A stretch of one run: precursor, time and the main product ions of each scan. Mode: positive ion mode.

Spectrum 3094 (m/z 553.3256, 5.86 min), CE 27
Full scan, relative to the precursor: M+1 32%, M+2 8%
553.3275:999; 493.3622:496; 478.2900:254; 418.6758:264; 262.7290:246; 260.0343:259; 231.8505:280; 184.0721:284; 183.9319:254; 150.1592:232; 150.0010:295; 133.9992:289; 98.8876:237

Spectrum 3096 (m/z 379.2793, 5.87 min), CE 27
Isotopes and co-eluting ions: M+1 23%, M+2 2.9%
379.2793:999; 319.1917:21; 229.1937:22; 215.1781:17; 189.1620:23; 175.1470:17; 173.1314:18; 161.1314:15; 147.1155:18; 135.1159:20; 133.1003:23; 121.1003:30; 109.1004:37; 95.0849:33

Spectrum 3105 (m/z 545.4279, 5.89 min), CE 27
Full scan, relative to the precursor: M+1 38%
486.2664:59; 408.3016:40; 231.1579:44; 213.1468:117; 171.1004:55; 154.0933:77; 153.0896:103; 147.0795:106; 146.9805:68; 137.0955:42; 134.1038:425; 133.1004:999; 94.0805:38; 91.0535:46

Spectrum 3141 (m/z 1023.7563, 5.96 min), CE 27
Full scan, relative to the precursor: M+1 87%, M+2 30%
523.3721:888; 486.2659:22; 463.3513:999; 463.3138:39; 352.7068:23; 339.0034:26; 135.0879:26; 126.8996:24; 105.1331:23

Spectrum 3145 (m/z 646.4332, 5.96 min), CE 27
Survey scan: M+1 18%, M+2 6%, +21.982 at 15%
510.2897:170; 449.2359:156; 335.2164:159; 334.2050:225; 333.2024:164; 264.1268:565; 263.1234:999; 222.1169:216; 221.1131:390; 195.0979:145; 192.1064:104; 191.1028:191; 148.8458:118; 89.0591:96

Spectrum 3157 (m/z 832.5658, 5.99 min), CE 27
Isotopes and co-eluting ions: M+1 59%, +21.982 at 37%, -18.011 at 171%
649.4384:58; 184.0720:999; 124.9987:25; 86.0958:32

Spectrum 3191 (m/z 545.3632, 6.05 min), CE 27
231.1585:44; 214.1504:59; 213.1471:105; 172.1040:28; 171.1004:68; 154.0933:63; 153.0900:145; 149.0954:36; 148.0830:32; 147.0798:41; 134.1037:413; 133.1003:999; 127.0747:79; 85.0644:32

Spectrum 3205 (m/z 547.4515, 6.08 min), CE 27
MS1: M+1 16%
488.2797:888; 420.8323:489; 406.8625:493; 285.1178:479; 217.0811:467; 211.0927:543; 149.1315:518; 134.1036:494; 133.1002:716; 121.1002:636; 109.1006:537; 107.0850:999; 104.1063:691; 81.0692:778

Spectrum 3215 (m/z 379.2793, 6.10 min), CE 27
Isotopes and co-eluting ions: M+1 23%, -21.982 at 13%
379.2793:999; 338.3389:35; 269.2084:34; 193.1827:32; 177.1618:32; 176.8991:30; 173.1310:41; 135.1161:55; 133.1001:62; 117.0258:32; 109.1002:46; 95.0848:66; 89.0590:58; 81.0694:44

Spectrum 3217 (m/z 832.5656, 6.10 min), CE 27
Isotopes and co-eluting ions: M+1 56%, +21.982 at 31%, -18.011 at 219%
832.5698:21; 649.4401:79; 185.0757:22; 184.0721:999; 86.0958:39

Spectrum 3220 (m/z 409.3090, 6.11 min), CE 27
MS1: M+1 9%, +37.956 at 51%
267.1742:323; 251.1794:999; 250.1761:674; 249.1645:164; 222.1775:215; 221.1740:236; 207.1546:160; 206.1505:155; 164.1037:172; 150.0884:241; 136.0727:151; 108.0415:152; 94.0259:374; 81.0181:937

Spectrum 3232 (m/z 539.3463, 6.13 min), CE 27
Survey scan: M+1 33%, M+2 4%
539.3477:999; 521.3762:145; 479.3393:865; 478.3337:110; 461.3280:205; 413.0402:78; 407.3596:91; 407.3286:80; 348.3224:75; 284.2646:349; 283.2609:189; 185.0762:81; 184.0720:580; 104.1065:395

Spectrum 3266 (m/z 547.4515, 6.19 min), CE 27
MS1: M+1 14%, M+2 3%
488.2811:648; 407.7007:688; 322.7926:607; 216.9206:600; 146.9809:558; 137.8576:591; 134.1051:556; 133.1001:646; 127.9053:682; 109.1004:669; 95.0850:999; 81.0321:502

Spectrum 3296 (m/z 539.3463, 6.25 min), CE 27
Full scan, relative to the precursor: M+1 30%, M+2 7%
539.3472:999; 479.3388:441; 461.3265:129; 449.4156:91; 407.4566:113; 284.2647:160; 283.2617:114; 184.0722:468; 156.1122:168; 112.0562:108; 105.1098:91; 104.1063:274

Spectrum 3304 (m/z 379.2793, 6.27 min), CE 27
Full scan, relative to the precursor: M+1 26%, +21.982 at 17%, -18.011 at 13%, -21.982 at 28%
379.2797:999; 346.3546:70; 338.3409:75; 307.7139:88; 300.1849:69; 183.2149:70; 166.1388:99; 162.8524:73; 140.0410:74; 138.0298:73; 135.1158:108; 126.0100:72; 109.9561:85; 89.0591:199

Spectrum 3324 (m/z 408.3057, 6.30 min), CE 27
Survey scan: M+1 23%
362.3270:161; 266.1709:204; 250.1761:999; 221.1735:237; 206.1505:181; 195.1213:300; 192.1342:126; 178.1191:165; 164.1034:148; 150.0881:127; 133.0850:150; 94.0259:285; 89.0592:223; 81.0181:565

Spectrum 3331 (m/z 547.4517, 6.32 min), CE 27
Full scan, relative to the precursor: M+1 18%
237.9846:821; 235.0450:811; 216.9224:999; 216.1631:857

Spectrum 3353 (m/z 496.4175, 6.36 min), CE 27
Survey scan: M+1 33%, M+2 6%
355.3189:147; 283.1731:995; 239.1471:99; 195.1209:79; 184.0722:352; 177.1108:292; 170.9868:56; 148.8651:70; 148.8545:70; 148.8440:169; 148.8333:77; 148.8236:53; 133.0852:999; 89.0593:893

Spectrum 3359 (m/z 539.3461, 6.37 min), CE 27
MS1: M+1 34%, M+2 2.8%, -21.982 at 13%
539.3452:999; 521.3345:18; 479.3399:7; 409.2830:8; 184.0719:9; 104.1062:6

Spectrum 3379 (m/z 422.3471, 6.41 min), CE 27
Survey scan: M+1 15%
422.3462:999; 201.1626:344; 187.1465:371; 173.1313:399; 160.1190:344; 159.1157:475; 147.1160:339; 121.1006:384; 119.0848:388; 109.1006:390; 107.0849:367; 95.0850:370; 93.0694:368; 81.0694:515

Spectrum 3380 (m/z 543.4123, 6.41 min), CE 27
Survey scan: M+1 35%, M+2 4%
508.3707:865; 484.2462:904; 406.0979:920; 406.0208:761; 306.8085:735; 228.7833:858; 168.0572:726; 135.0018:999; 118.9139:859

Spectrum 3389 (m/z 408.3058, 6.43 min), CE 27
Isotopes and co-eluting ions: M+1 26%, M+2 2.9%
266.1708:158; 250.1761:999; 248.1602:99; 221.1736:304; 206.1501:228; 195.1216:146; 192.1347:183; 178.1191:198; 164.1036:180; 150.0881:213; 136.0726:139; 94.0258:268; 89.0593:126; 81.0181:633

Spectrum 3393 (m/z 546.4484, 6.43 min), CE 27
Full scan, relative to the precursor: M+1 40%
466.2950:437; 216.9214:903; 161.1314:825; 159.1157:520; 147.1157:676; 135.1161:896; 133.1004:793; 123.1161:617; 121.1003:999; 119.0849:587; 109.1003:753; 107.0848:640; 95.0850:787; 81.0693:792

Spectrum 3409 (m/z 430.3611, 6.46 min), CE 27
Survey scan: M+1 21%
339.3439:156; 311.2929:84; 242.1509:83; 226.9497:559; 166.0851:880; 158.9630:999; 120.0801:487; 117.9096:81; 90.9762:463; 84.0834:99; 80.9475:81

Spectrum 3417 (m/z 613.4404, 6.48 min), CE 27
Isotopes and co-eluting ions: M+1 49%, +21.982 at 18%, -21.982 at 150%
613.4393:999; 595.4302:75; 317.2066:72; 227.8393:23; 224.0060:24; 178.0602:20; 148.9246:115; 148.8593:24; 148.8486:64; 148.8385:49; 148.8271:24; 94.9575:19

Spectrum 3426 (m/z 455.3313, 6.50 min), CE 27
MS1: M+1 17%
455.3312:999; 408.4476:8; 356.6764:8; 328.8323:8; 193.8894:8; 181.1850:9; 161.1313:8; 141.9032:7; 133.0848:16; 109.1004:11; 93.0690:11; 89.0591:12; 85.0278:12; 77.9245:7

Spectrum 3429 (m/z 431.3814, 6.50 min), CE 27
341.3033:104; 228.1948:55; 226.9500:685; 225.0571:38; 175.1465:48; 166.0854:65; 163.1469:44; 158.9630:999; 120.0799:38; 111.0798:43; 109.1003:74; 95.0849:83; 90.9762:823; 81.0694:49

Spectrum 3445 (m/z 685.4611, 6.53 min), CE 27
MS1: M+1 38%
685.4604:999; 660.9716:16; 644.1323:18; 389.2268:57; 375.2480:26; 349.1950:24; 333.2008:69; 319.2219:45; 173.0842:20; 162.9218:18; 158.0025:16; 147.0753:32; 130.0488:32; 129.0646:25

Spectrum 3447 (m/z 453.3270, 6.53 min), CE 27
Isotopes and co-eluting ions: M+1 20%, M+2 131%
453.3267:999; 406.9007:17; 381.2950:22; 338.7781:14; 328.3243:13; 254.1346:14; 240.1507:21; 239.1472:39; 206.8538:14; 154.1945:14; 134.0881:14; 133.0849:45; 124.9517:14; 89.0590:38

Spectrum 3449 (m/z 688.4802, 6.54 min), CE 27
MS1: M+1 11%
688.4791:999; 679.6499:30; 650.9881:31; 392.2452:32; 336.2196:41; 335.2168:50; 177.1105:69; 148.8613:47; 148.8502:70; 148.8407:70; 148.8294:47; 148.8185:35; 133.0852:201; 89.0592:206

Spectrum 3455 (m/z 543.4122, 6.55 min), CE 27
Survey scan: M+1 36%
525.3685:698; 413.3461:57; 413.3166:958; 336.2874:999; 319.2607:59; 294.2768:125; 267.9363:32; 265.2507:47; 261.1251:107; 149.0733:599; 132.0469:72; 131.0625:57; 114.0365:48; 102.0366:64

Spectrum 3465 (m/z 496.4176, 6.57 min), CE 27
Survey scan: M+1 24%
425.3063:54; 283.1732:997; 255.9710:58; 240.2312:67; 195.1211:88; 184.0720:302; 177.1111:410; 148.8680:81; 148.8569:82; 148.8458:165; 148.8356:86; 148.8252:63; 133.0851:999; 89.0592:979

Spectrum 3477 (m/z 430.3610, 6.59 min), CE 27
407.4613:97; 339.3430:218; 335.9807:97; 323.1411:99; 322.3162:118; 321.8159:99; 226.9498:617; 185.8828:95; 166.0853:674; 158.9629:999; 120.0800:299; 90.9762:740

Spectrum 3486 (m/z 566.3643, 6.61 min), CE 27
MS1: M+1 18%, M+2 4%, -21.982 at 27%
566.3640:999; 555.2969:5; 548.3528:14; 436.3014:16; 435.2988:6; 286.8822:5; 226.9500:73; 158.9629:15; 90.9760:8

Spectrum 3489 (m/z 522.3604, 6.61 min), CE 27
522.3599:277; 504.3419:34; 462.3392:999; 461.3361:49; 184.0721:541; 104.1063:38

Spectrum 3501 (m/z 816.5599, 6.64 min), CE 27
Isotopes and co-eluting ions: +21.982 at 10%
186.0765:33; 185.0755:99; 184.0721:999; 86.0958:24

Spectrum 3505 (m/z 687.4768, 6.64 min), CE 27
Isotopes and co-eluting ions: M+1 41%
687.4756:999; 676.5583:16; 599.3895:40; 587.3896:25; 520.4177:16; 448.4340:17; 406.9039:16; 391.2431:43; 375.2466:31; 335.2169:63; 333.2013:22; 238.0566:17; 130.0488:26; 129.0649:18

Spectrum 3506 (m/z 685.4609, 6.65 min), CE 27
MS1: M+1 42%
685.4606:999; 506.4854:20; 408.6964:21; 392.0956:16; 389.2273:70; 375.2473:60; 349.1949:19; 333.2011:76; 319.2224:48; 169.1923:18; 147.0752:21; 133.0996:18; 88.8623:15; 84.0709:19

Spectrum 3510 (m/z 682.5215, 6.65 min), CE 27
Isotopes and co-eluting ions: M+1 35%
647.4731:705; 637.2996:916; 553.3331:587; 353.2666:623; 337.2718:551; 293.2102:839; 279.2295:741; 277.2141:752; 261.2192:980; 227.1265:713; 216.9209:678; 156.1121:625; 109.1003:999; 95.0850:692

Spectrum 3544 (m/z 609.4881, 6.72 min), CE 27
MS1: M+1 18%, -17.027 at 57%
574.4493:615; 556.4412:909; 460.3488:545; 407.7948:754; 407.7658:518; 388.3264:999; 279.2297:521; 278.2183:568; 277.2141:777; 140.1419:527; 125.0954:604; 109.1005:507; 95.0850:518; 81.0693:676

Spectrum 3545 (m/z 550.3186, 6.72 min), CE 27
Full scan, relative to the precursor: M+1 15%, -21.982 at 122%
550.3184:999; 314.2096:16; 288.9196:43; 285.1901:14; 278.8907:17; 220.9330:23; 148.8567:33; 148.8472:33; 148.8356:31; 148.8264:25

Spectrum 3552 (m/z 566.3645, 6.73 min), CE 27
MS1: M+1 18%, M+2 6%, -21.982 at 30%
566.3641:999; 548.3558:21; 444.3506:11; 315.9117:10; 307.0081:9; 226.9501:115; 204.1810:9; 172.1305:8; 158.9633:23

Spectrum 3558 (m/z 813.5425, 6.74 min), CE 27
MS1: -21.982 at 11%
813.5425:40; 185.0756:103; 184.0721:999; 86.0959:27

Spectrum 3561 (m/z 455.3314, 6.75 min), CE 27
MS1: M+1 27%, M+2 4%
455.4059:7; 455.3906:6; 455.3311:999; 455.2560:7

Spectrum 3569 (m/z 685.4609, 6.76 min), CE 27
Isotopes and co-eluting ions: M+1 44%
685.4606:999; 597.3728:59; 443.2362:14; 403.2440:17; 389.2276:44; 375.2475:63; 349.1963:14; 338.2749:18; 333.2012:77; 319.2222:42; 317.2057:31; 147.0755:16; 129.0645:19; 84.8703:15

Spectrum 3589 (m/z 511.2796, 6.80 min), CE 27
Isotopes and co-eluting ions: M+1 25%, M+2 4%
177.1110:32; 142.9376:999; 133.0853:58; 89.0593:85

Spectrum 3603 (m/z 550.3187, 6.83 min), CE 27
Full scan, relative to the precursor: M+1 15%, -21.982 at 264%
550.3188:999; 466.7406:18; 452.7272:23; 340.2907:41; 288.9211:34; 261.0363:18; 241.1178:20; 212.0961:71; 211.0924:174; 187.0478:17; 165.9442:18; 155.0812:18; 151.8580:20; 150.0526:19

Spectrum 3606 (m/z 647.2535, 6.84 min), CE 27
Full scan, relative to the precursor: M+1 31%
597.5554:55; 519.3393:61; 459.3199:194; 437.3000:397; 377.2786:146; 339.2866:73; 335.2173:76; 325.6949:52; 232.9063:779; 223.0929:52; 184.0723:274; 164.9194:999; 161.1321:58; 142.9378:199

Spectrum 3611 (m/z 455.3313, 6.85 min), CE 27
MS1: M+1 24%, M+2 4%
455.4062:7; 455.3911:6; 455.3311:999; 455.2709:5; 455.2562:7

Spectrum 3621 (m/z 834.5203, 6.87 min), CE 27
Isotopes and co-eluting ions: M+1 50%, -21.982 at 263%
834.5257:42; 775.4467:161; 651.4553:999; 184.0722:158; 146.9808:40; 89.0590:25; 86.0960:49

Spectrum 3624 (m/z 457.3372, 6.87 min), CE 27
457.3377:999; 398.3318:91; 397.3282:9; 296.3006:13; 257.2650:82; 256.2615:65; 228.2023:53; 227.1992:60; 144.1006:12; 97.1006:11; 86.0313:61; 85.0280:377

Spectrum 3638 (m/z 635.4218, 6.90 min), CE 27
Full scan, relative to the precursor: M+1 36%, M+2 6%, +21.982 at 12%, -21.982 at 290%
635.4211:999; 617.4114:143; 599.4031:16; 551.3262:12; 535.3343:26; 505.3260:12; 479.3095:17; 463.3130:26; 357.1985:20; 341.2040:103; 339.1882:94; 226.9498:89; 217.0797:26; 158.9630:20

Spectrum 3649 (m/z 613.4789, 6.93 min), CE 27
595.4272:999; 545.3380:411; 539.4416:186; 529.3455:168; 521.4305:330; 513.3502:172; 457.3247:125; 441.3288:159; 335.2159:214; 319.2217:229; 317.2062:928; 279.2296:153; 247.1281:194; 195.0970:149

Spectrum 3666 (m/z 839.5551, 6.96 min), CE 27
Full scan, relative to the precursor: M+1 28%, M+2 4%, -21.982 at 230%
839.5535:69; 780.4814:189; 656.4897:999; 655.4861:177; 184.0720:30; 146.9807:21; 86.0960:47

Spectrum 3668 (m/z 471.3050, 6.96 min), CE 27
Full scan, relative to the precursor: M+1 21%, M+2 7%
471.3053:999; 408.7833:206; 331.1592:192; 271.1480:160; 230.8457:183; 207.1005:215; 188.1265:191; 96.0718:169; 77.0008:156

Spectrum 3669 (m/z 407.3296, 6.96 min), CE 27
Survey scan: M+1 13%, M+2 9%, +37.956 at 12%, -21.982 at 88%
407.3299:665; 361.3245:999; 360.3225:57; 339.1522:54; 284.2657:23; 130.0492:28; 123.1166:20; 95.0851:36; 81.0696:23

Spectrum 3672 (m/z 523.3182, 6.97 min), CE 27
463.3512:80; 455.3312:999; 211.0927:47; 185.0756:20; 184.0723:98

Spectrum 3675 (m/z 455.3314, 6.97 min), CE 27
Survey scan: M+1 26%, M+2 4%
455.4062:7; 455.3915:5; 455.3313:999; 455.2715:5; 455.2561:7

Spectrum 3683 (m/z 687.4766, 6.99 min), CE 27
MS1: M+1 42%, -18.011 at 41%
687.4762:999; 547.3563:16; 409.3022:15; 407.2377:35; 391.2433:29; 390.2591:12; 375.2478:14; 351.2114:74; 349.1966:29; 335.2171:60; 261.2194:16; 147.0755:47; 130.0491:83; 129.0651:57

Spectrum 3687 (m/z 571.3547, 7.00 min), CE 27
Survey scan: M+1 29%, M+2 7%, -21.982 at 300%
571.3539:999; 503.3677:127; 372.2293:29; 371.2246:39; 339.2868:37; 289.1001:70; 233.0742:103; 177.1106:37; 164.9194:82; 142.9374:35; 134.0884:23; 133.1001:21; 133.0854:98; 89.0592:88

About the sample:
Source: Helicoverpa armigera
Mass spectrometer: Thermo Fusion Tribrid Orbitrap
Treatment: artificial diet (control)
Method: positive mode
Material: whole larvae
Medium: artificial diet
Time: early response (0.5-6 h)
Run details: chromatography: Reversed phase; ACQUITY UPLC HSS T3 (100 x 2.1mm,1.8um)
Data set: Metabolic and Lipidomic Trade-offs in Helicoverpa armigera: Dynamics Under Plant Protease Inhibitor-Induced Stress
